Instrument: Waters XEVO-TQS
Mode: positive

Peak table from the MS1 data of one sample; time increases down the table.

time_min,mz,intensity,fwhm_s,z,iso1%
8.65,521.334,5.6e7,47,-,-
8.65,543.615,4.7e7,55,-,-
8.65,761.098,4.5e7,14,-,-
8.65,99.999,4.1e7,12,-,-
8.65,761.162,4.1e7,55,-,-
8.65,760.778,4.1e7,59,-,-
8.65,805.272,4.0e7,59,-,-
8.65,848.806,4.0e7,57,-,-
8.65,805.400,3.9e7,51,-,-
8.65,521.078,3.8e7,41,-,-
8.68,543.359,4.9e7,63,-,-
8.75,551.874,4.8e7,24,-,-
8.82,551.938,8.2e7,24,-,-
8.85,565.447,9.6e7,37,-,-
8.85,565.639,9.0e7,14,-,-
8.85,565.383,8.9e7,37,-,-
8.85,565.511,8.4e7,33,-,-
8.85,565.575,8.0e7,43,-,-
8.85,565.319,7.3e7,39,-,-
8.85,565.703,7.3e7,29,-,-
8.85,565.767,7.0e7,16,-,-
8.85,565.255,7.0e7,47,-,-
8.85,565.191,6.9e7,27,-,-
8.85,565.127,6.3e7,27,-,-
8.85,565.831,6.0e7,29,-,-
8.89,100.128,5.8e7,94,-,-
8.89,761.482,5.0e7,27,-,-
8.89,803.992,4.8e7,27,-,-
8.89,543.295,4.4e7,27,-,-
8.92,521.398,5.7e7,88,-,-
8.92,761.226,5.3e7,88,-,-
8.92,628.062,5.1e7,22,-,-
8.92,761.418,4.9e7,27,-,-
8.92,776.399,4.2e7,18,-,-
8.92,832.353,4.1e7,29,-,-
8.92,551.746,3.7e7,16,-,-
8.96,820.573,4.8e7,20,-,-
8.96,655.911,4.7e7,22,-,-
8.96,744.517,4.6e7,27,-,-
8.96,820.253,4.6e7,22,-,-
8.96,788.563,4.4e7,27,-,-
8.96,805.208,4.3e7,24,-,-
8.96,761.610,4.3e7,27,-,-
8.96,788.307,4.2e7,27,-,-
8.96,820.637,4.2e7,20,-,-
8.96,788.627,4.1e7,22,-,-
8.96,805.400,3.9e7,22,-,-
8.96,363.444,3.9e7,24,-,-
8.96,805.528,3.9e7,24,-,-
8.96,513.587,3.8e7,22,-,-
8.96,254.013,3.7e7,27,-,-
8.96,499.630,3.7e7,22,-,-
8.96,805.016,3.6e7,20,-,-
8.96,776.143,3.4e7,18,-,-
8.99,761.674,4.5e7,22,-,-
8.99,654.503,4.5e7,20,-,-
8.99,628.702,4.5e7,20,-,-
8.99,744.261,4.5e7,24,-,-
8.99,655.847,4.3e7,18,-,-
8.99,99.679,4.2e7,29,-,-
8.99,805.336,4.2e7,27,-,-
8.99,805.592,4.2e7,22,-,-
8.99,672.685,4.2e7,22,-,-
8.99,788.179,4.1e7,29,-,-
8.99,595.410,4.1e7,18,-,-
8.99,115.946,4.1e7,16,-,-
8.99,805.080,4.0e7,27,-,-
8.99,655.399,4.0e7,20,-,-
8.99,116.074,4.0e7,16,-,-
8.99,115.882,4.0e7,14,-,-
8.99,628.766,3.8e7,16,-,-
8.99,700.662,3.7e7,24,-,-
8.99,584.142,3.7e7,16,-,-
8.99,760.842,3.6e7,18,-,-
8.99,672.749,3.5e7,18,-,-
8.99,849.062,3.5e7,22,-,-
8.99,717.052,3.4e7,14,-,-
8.99,700.726,3.3e7,22,-,-
9.02,740.867,8.5e7,35,-,-
9.02,740.931,7.4e7,33,-,-
9.02,654.631,6.7e7,110,-,-
9.02,740.163,6.3e7,33,-,-
9.02,741.444,6.1e7,20,-,-
9.02,741.508,6.0e7,20,-,-
9.02,741.700,5.9e7,20,-,-
9.02,741.380,5.8e7,31,-,-
9.02,654.567,5.8e7,100,-,-
9.02,741.252,5.7e7,20,-,-
9.02,741.123,5.6e7,20,-,-
9.02,741.572,5.4e7,20,-,-
9.02,628.574,5.4e7,22,-,-
9.02,741.188,5.4e7,20,-,-
9.02,657.384,5.3e7,27,-,-
9.02,741.764,5.1e7,20,-,-
9.02,744.325,4.9e7,27,-,-
9.02,741.060,4.9e7,20,-,-
9.02,655.335,4.9e7,22,-,-
9.02,744.389,4.6e7,27,-,-
9.02,745.285,4.5e7,14,-,-
9.02,628.638,4.4e7,22,-,-
9.02,788.243,4.4e7,27,-,-
9.02,627.997,4.3e7,22,-,-
9.02,744.581,4.3e7,24,-,-
9.02,254.141,4.3e7,27,-,-
9.02,744.133,4.1e7,29,-,-
9.02,116.010,4.1e7,16,-,-
9.02,849.510,4.1e7,22,-,-
9.02,254.077,4.1e7,29,-,-
9.02,805.144,4.1e7,24,-,-
9.02,805.464,4.0e7,22,-,-
9.02,776.527,4.0e7,14,-,-
9.02,116.138,3.9e7,14,-,-
9.02,627.933,3.9e7,14,-,-
9.02,849.254,3.7e7,24,-,-
9.02,849.190,3.7e7,22,-,-
9.02,717.180,3.6e7,24,-,-
9.02,657.704,3.4e7,12,-,-
9.02,761.738,3.3e7,16,-,-
9.06,740.291,9.9e7,35,-,-
9.06,740.227,9.2e7,35,-,-
9.06,740.996,6.4e7,20,-,-
9.06,741.316,6.1e7,20,-,-
9.06,741.636,5.9e7,20,-,-
9.06,521.590,5.2e7,24,-,-
9.06,804.760,4.8e7,27,-,-
9.06,761.546,4.7e7,27,-,-
9.06,716.732,4.5e7,27,-,-
9.06,741.828,4.3e7,18,-,-
9.06,499.566,4.3e7,22,-,-
9.06,776.463,4.2e7,18,-,-
9.06,745.413,4.1e7,18,-,-
9.06,657.576,4.1e7,20,-,-
9.06,745.669,4.1e7,16,-,-
9.06,761.034,4.0e7,22,-,-
9.06,716.796,4.0e7,18,-,-
9.06,832.481,4.0e7,27,-,-
9.06,732.225,3.9e7,8,-,-
9.06,252.348,3.9e7,18,-,-
9.06,253.757,3.9e7,27,-,-
9.06,745.349,3.9e7,14,-,-
9.06,253.821,3.9e7,27,-,-
9.06,776.207,3.9e7,16,-,-
9.06,745.605,3.8e7,16,-,-
9.06,521.014,3.8e7,20,-,-
9.06,709.689,3.8e7,10,-,-
9.06,744.645,3.7e7,20,-,-
9.06,253.692,3.7e7,27,-,-
9.06,655.527,3.6e7,10,-,-
9.06,717.308,3.5e7,18,-,-
9.09,657.000,8.9e7,98,-,-
9.09,656.935,8.9e7,96,-,-
9.09,499.438,5.2e7,100,-,-
9.09,657.448,5.1e7,22,-,-
9.09,251.515,5.1e7,27,-,-
9.09,100.192,5.0e7,31,-,-
9.09,761.354,4.9e7,27,-,-
9.09,499.374,4.6e7,24,-,-
9.09,657.512,4.6e7,16,-,-
9.09,700.086,4.6e7,31,-,-
9.09,788.371,4.4e7,27,-,-
9.09,849.382,4.1e7,22,-,-
9.09,100.320,4.0e7,16,-,-
9.09,584.398,4.0e7,18,-,-
9.09,584.462,3.9e7,18,-,-
9.09,832.609,3.8e7,29,-,-
9.09,832.545,3.8e7,24,-,-
9.09,573.194,3.7e7,14,-,-
9.09,709.625,3.7e7,10,-,-
9.09,573.258,3.7e7,16,-,-
9.09,584.270,3.7e7,16,-,-
9.09,820.701,3.7e7,18,-,-
9.09,612.184,3.7e7,20,-,-
9.09,788.691,3.6e7,22,-,-
9.09,732.417,3.6e7,10,-,-
9.09,820.061,3.6e7,12,-,-
9.09,849.638,3.5e7,16,-,-
9.09,848.934,3.4e7,16,-,-
9.13,68.490,9.4e7,49,-,-
9.13,69.386,6.9e7,39,-,-
9.13,100.064,5.3e7,31,-,-
9.13,761.290,5.2e7,88,-,-
9.13,700.406,5.1e7,31,-,-
9.13,99.871,5.1e7,29,-,-
9.13,543.423,5.1e7,27,-,-
9.13,99.999,5.0e7,31,-,-
9.13,761.098,5.0e7,27,-,-
9.13,100.256,5.0e7,29,-,-
9.13,99.935,5.0e7,31,-,-
9.13,99.807,5.0e7,31,-,-
9.13,551.554,4.9e7,22,-,-
9.13,700.534,4.8e7,29,-,-
9.13,700.150,4.8e7,31,-,-
9.13,551.426,4.6e7,22,-,-
9.13,543.551,4.6e7,27,-,-
9.13,99.743,4.5e7,31,-,-
9.13,573.322,4.3e7,22,-,-
9.13,499.502,4.2e7,22,-,-
9.13,657.640,4.2e7,20,-,-
9.13,820.189,4.2e7,22,-,-
9.13,543.679,4.1e7,27,-,-
9.13,849.446,4.0e7,29,-,-
9.13,543.871,3.9e7,12,-,-
9.13,820.125,3.9e7,18,-,-
9.13,612.248,3.9e7,27,-,-
9.13,521.783,3.8e7,20,-,-
9.13,584.206,3.8e7,18,-,-
9.13,543.103,3.7e7,16,-,-
9.13,760.906,3.6e7,24,-,-
9.13,671.917,3.6e7,8,-,-
9.13,612.120,3.5e7,18,-,-
9.13,612.440,3.4e7,18,-,-
9.13,595.474,3.4e7,8,-,-
9.13,573.834,3.3e7,10,-,-
9.16,521.334,5.1e7,27,-,-
9.16,521.654,4.9e7,24,-,-
9.16,761.162,4.7e7,27,-,-
9.16,551.618,4.5e7,22,-,-
9.16,848.037,4.3e7,29,-,-
9.16,745.541,4.2e7,20,-,-
9.16,543.231,4.1e7,16,-,-
9.16,832.417,4.1e7,27,-,-
9.16,848.806,4.0e7,27,-,-
9.16,543.743,4.0e7,20,-,-
9.16,760.970,3.9e7,20,-,-
9.16,520.950,3.7e7,18,-,-
9.16,744.069,3.7e7,20,-,-
9.16,776.335,3.7e7,20,-,-
9.16,745.221,3.7e7,16,-,-
9.16,745.733,3.6e7,10,-,-
9.16,595.602,3.6e7,12,-,-
9.16,848.998,3.5e7,18,-,-
9.16,543.999,3.4e7,12,-,-
9.16,717.244,3.4e7,14,-,-
9.16,612.312,3.4e7,16,-,-
9.16,587.599,3.3e7,14,-,-
9.16,587.663,3.3e7,10,-,-
9.19,521.526,6.3e7,27,-,-
9.19,521.270,5.7e7,27,-,-
9.19,521.206,4.8e7,27,-,-
9.19,849.318,4.6e7,29,-,-
9.19,521.142,4.3e7,24,-,-
9.19,521.719,4.2e7,24,-,-
9.19,759.946,4.1e7,22,-,-
9.19,521.078,4.0e7,18,-,-
9.19,849.126,3.7e7,20,-,-
9.23,146.366,9.4e7,31,-,-
9.23,146.238,9.1e7,14,-,-
9.23,146.302,6.8e7,16,-,-
9.23,147.839,6.1e7,14,-,-
9.26,172.302,1.0e8,8,-,-
9.26,171.469,9.6e7,8,-,-
9.26,174.031,8.0e7,8,-,-
9.26,174.095,7.7e7,8,-,-
9.26,173.967,7.3e7,8,-,-
9.26,174.159,7.1e7,8,-,-
9.26,173.839,7.0e7,8,-,-
9.26,173.775,6.9e7,8,-,-
9.26,173.903,6.8e7,8,-,-
9.26,173.711,6.5e7,8,-,-
9.26,174.223,6.4e7,8,-,-
9.26,173.583,5.8e7,8,-,-
9.26,172.366,5.7e7,8,-,-
9.26,173.519,5.2e7,8,-,-
9.26,423.887,4.2e7,8,-,-
9.26,423.823,3.9e7,10,-,-
9.26,421.646,3.7e7,8,-,-
9.26,424.015,3.7e7,8,-,-
9.26,423.566,3.6e7,8,-,-
9.26,423.759,3.5e7,8,-,-
9.26,421.966,3.5e7,10,-,-
9.26,423.695,3.5e7,8,-,-
9.26,421.902,3.2e7,8,-,-
9.30,697.845,5.8e7,6,-,-
9.30,699.830,5.8e7,6,-,-
9.30,699.510,5.7e7,6,-,-
9.30,697.653,5.6e7,6,-,-
9.30,697.589,5.6e7,6,-,-
9.30,699.958,5.5e7,8,-,-
9.30,699.446,5.5e7,6,-,-
9.30,697.717,5.4e7,6,-,-
9.30,697.909,5.4e7,6,-,-
9.30,700.022,5.3e7,24,-,-
9.30,699.894,5.3e7,6,-,-
9.30,699.574,5.2e7,6,-,-
9.30,699.638,5.2e7,6,-,-
9.30,699.382,5.0e7,6,-,-
9.30,699.702,4.8e7,6,-,-
9.30,699.766,4.7e7,6,-,-
9.30,698.165,4.0e7,6,-,-
9.33,267.844,3.7e7,8,-,-
9.33,268.036,3.6e7,8,-,-
9.33,265.923,3.4e7,10,-,-
9.33,267.716,3.4e7,8,-,-
9.33,265.667,3.4e7,8,-,-
9.33,267.972,3.3e7,8,-,-
9.33,267.524,3.3e7,8,-,-
9.33,267.652,3.3e7,10,-,-
9.33,267.908,3.3e7,8,-,-
9.33,265.987,3.2e7,10,-,-
9.33,265.795,3.2e7,10,-,-
9.33,268.164,3.2e7,8,-,-
9.33,265.731,2.9e7,10,-,-
9.33,266.051,2.9e7,10,-,-
9.33,267.460,2.8e7,8,-,-
9.33,265.603,2.8e7,8,-,-
9.33,265.475,2.5e7,10,-,-
9.33,265.539,2.3e7,10,-,-
9.36,166.730,1.0e8,8,-,-
9.36,166.859,1.0e8,8,-,-
9.36,166.794,9.8e7,8,-,-
9.36,166.666,9.6e7,8,-,-
9.36,167.243,9.1e7,8,-,-
9.36,166.538,8.3e7,8,-,-
9.36,167.307,7.3e7,8,-,-
9.36,98.078,5.6e7,6,-,-
9.36,139.001,4.9e7,6,-,-
9.36,138.873,4.5e7,6,-,-
9.36,139.193,4.5e7,6,-,-
9.36,138.809,4.4e7,6,-,-
9.36,138.681,4.3e7,6,-,-
9.36,138.617,4.3e7,6,-,-
9.36,265.859,3.2e7,10,-,-
9.36,267.588,3.2e7,8,-,-
9.36,139.385,1.8e7,6,-,-
9.36,144.316,1.7e7,8,-,-
9.36,148.351,1.5e7,8,-,-
9.36,106.084,1.2e7,8,-,-
9.40,183.060,5.1e7,12,-,-
9.40,182.804,4.8e7,12,-,-
9.40,182.996,4.7e7,12,-,-
9.40,183.316,3.2e7,10,-,-
9.40,155.011,2.0e7,6,-,-
9.40,113.961,2.0e7,6,-,-
9.40,113.769,1.7e7,6,-,-
9.40,114.025,1.6e7,6,-,-
9.40,114.089,1.6e7,6,-,-
9.40,113.833,1.6e7,6,-,-
9.40,155.203,1.5e7,6,-,-
9.40,114.153,1.4e7,6,-,-
9.40,113.705,1.4e7,6,-,-
9.40,113.897,1.4e7,6,-,-
9.40,114.217,1.3e7,6,-,-
9.40,113.641,1.2e7,6,-,-
9.47,177.873,6.6e6,8,-,-
9.47,100.384,6.3e6,6,-,-
9.47,178.129,5.3e6,14,-,-
9.50,235.827,3.1e7,8,-,-
9.50,233.842,3.1e7,8,-,-
9.50,235.891,3.0e7,8,-,-
9.50,235.763,3.0e7,8,-,-
9.50,236.083,2.9e7,8,-,-
9.50,236.019,2.9e7,8,-,-
9.50,235.571,2.7e7,8,-,-
9.50,235.955,2.7e7,8,-,-
9.50,237.684,6.8e6,8,-,-
9.50,237.748,6.2e6,8,-,-
9.50,171.085,5.4e6,22,-,-
9.50,234.930,4.9e6,8,-,-
9.50,181.908,3.3e6,24,-,-
9.50,194.395,3.1e6,14,-,-
9.50,226.990,3.1e6,8,-,-
9.53,227.310,3.5e6,10,-,-
9.53,292.945,3.1e6,18,-,-
9.53,227.118,2.8e6,8,-,-
9.53,220.842,2.8e6,8,-,-
9.53,181.716,2.1e6,10,-,-
9.53,149.184,2.0e6,10,-,-
9.57,134.006,3.1e6,8,-,-
9.60,280.395,3.5e6,12,-,-
9.60,220.970,2.4e6,20,-,-
9.64,221.034,2.7e6,18,-,-
9.67,129.139,3.1e6,14,-,-
9.67,121.966,2.4e6,16,-,-
9.67,181.780,2.4e6,8,-,-
9.67,293.201,2.2e6,22,-,-
9.67,110.246,2.1e6,12,-,-
9.70,111.271,1.4e7,18,-,-
9.70,111.399,1.1e7,14,-,-
9.70,112.104,6.3e6,14,-,-
9.70,150.977,3.0e6,10,-,-
9.70,122.094,2.7e6,16,-,-
9.70,193.819,2.4e6,20,-,-
9.70,151.361,2.3e6,16,-,-
9.70,83.284,2.2e6,10,-,-
9.74,110.887,1.8e7,14,-,-
9.74,111.143,1.6e7,16,-,-
9.74,111.207,1.6e7,16,-,-
9.74,111.335,1.6e7,16,-,-
9.74,110.759,1.3e7,18,-,-
9.74,110.823,1.3e7,18,-,-
9.74,110.951,1.2e7,18,-,-
9.74,111.079,1.2e7,18,-,-
9.74,110.695,1.2e7,14,-,-
9.74,110.631,1.1e7,20,-,-
9.74,110.567,8.9e6,10,-,-
9.74,127.922,7.7e6,12,-,-
9.74,86.871,6.7e6,22,-,-
9.74,128.370,6.4e6,14,-,-
9.74,128.306,6.3e6,12,-,-
9.74,112.168,5.5e6,14,-,-
